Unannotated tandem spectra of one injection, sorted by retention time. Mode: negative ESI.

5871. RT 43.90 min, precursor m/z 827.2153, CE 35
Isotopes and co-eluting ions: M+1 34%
strong (>30%): 783.4568
medium (5-30%): 782.6465 275.1485 809.3323
weak (<5%): 739.4636 549.3917 537.5197 276.2791 740.5952 707.8399 797.4708 741.3383 551.3854 477.3447

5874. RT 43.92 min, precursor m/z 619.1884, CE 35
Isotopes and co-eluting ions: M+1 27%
strong (>30%): 600.3709 601.3726 439.3116 443.3466 557.4734 574.9185
medium (5-30%): 583.3642 585.2151 303.3715 395.3140 518.9286 486.5475 467.1977 487.3769

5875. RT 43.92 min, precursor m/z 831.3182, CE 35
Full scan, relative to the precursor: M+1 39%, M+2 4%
strong (>30%): 785.1652
medium (5-30%): 605.0640 786.4839 787.2853 669.2853
weak (<5%): 625.4809 770.4617 555.2051 759.2610 795.2725 813.0892 762.8695 812.1718 429.2512

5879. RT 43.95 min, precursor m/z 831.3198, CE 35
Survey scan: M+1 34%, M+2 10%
strong (>30%): 785.2000
medium (5-30%): 605.2551 813.3778 409.2344 786.4260 812.3130 341.2851 787.5065 538.7586
weak (<5%): 511.3857 634.3937 651.4910 513.2892 655.7473

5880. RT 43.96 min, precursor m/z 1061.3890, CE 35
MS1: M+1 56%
strong (>30%): 932.1624 1042.9797 567.1290 784.9427 899.4773 922.2290 1017.4116 851.3469 753.5775 665.0529
medium (5-30%): 887.2544 579.3283 914.6041 770.3096

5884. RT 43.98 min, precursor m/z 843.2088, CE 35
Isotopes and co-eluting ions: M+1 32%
strong (>30%): 681.3693
medium (5-30%): 798.4537 305.9770 799.5665 824.2432
weak (<5%): 825.4687 723.2300 565.4654 323.0151 805.5098 301.2213 552.3862 567.1867 489.2906

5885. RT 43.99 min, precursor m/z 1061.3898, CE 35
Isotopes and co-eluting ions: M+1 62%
strong (>30%): 1042.6339 752.5927 785.5949 1017.4653 937.1548 474.2530 595.5481 755.0683 998.4729 1013.5480 899.1000
medium (5-30%): 923.6395 885.5851 337.1191

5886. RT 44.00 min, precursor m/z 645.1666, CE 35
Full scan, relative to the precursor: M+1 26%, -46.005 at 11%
strong (>30%): 601.3016
medium (5-30%): 563.3062
weak (<5%): 403.0343 573.3457 269.0886 545.2496 627.2671

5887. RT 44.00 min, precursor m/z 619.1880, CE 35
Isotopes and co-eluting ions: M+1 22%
strong (>30%): 601.2771 576.4623 600.2458 575.4569 443.2631 311.0567 559.3102 439.2732 589.3646
medium (5-30%): 254.1609 494.9348 531.2936 525.3230 533.3170

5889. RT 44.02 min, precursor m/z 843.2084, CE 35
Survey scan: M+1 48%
strong (>30%): 681.3076
medium (5-30%): 306.0940 799.4421 723.4172 566.5114
weak (<5%): 565.4501 807.4520 755.2254 531.4851 824.7169 492.5453 781.4500 681.9566 567.3773

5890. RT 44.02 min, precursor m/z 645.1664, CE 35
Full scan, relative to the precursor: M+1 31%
strong (>30%): 601.2294
medium (5-30%): 563.2338
weak (<5%): 403.1316 545.2507 559.2397 627.1324 373.1396

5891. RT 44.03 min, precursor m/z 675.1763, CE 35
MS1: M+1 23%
strong (>30%): 383.1509 657.5352 631.3483
medium (5-30%): 345.3694 643.1752 587.1064 553.3112 630.5887 490.3155 363.4065 478.1799 507.3054 517.9376 656.4929

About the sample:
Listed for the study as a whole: Petroselinum crispum, blank sample
Instrument: LTQ-FT (Thermo Fisher Scientific)
Sample: organism: Petroselinum crispum; cultivar: Paramount; tissue: root
Project: LC-MS analysis of parsley
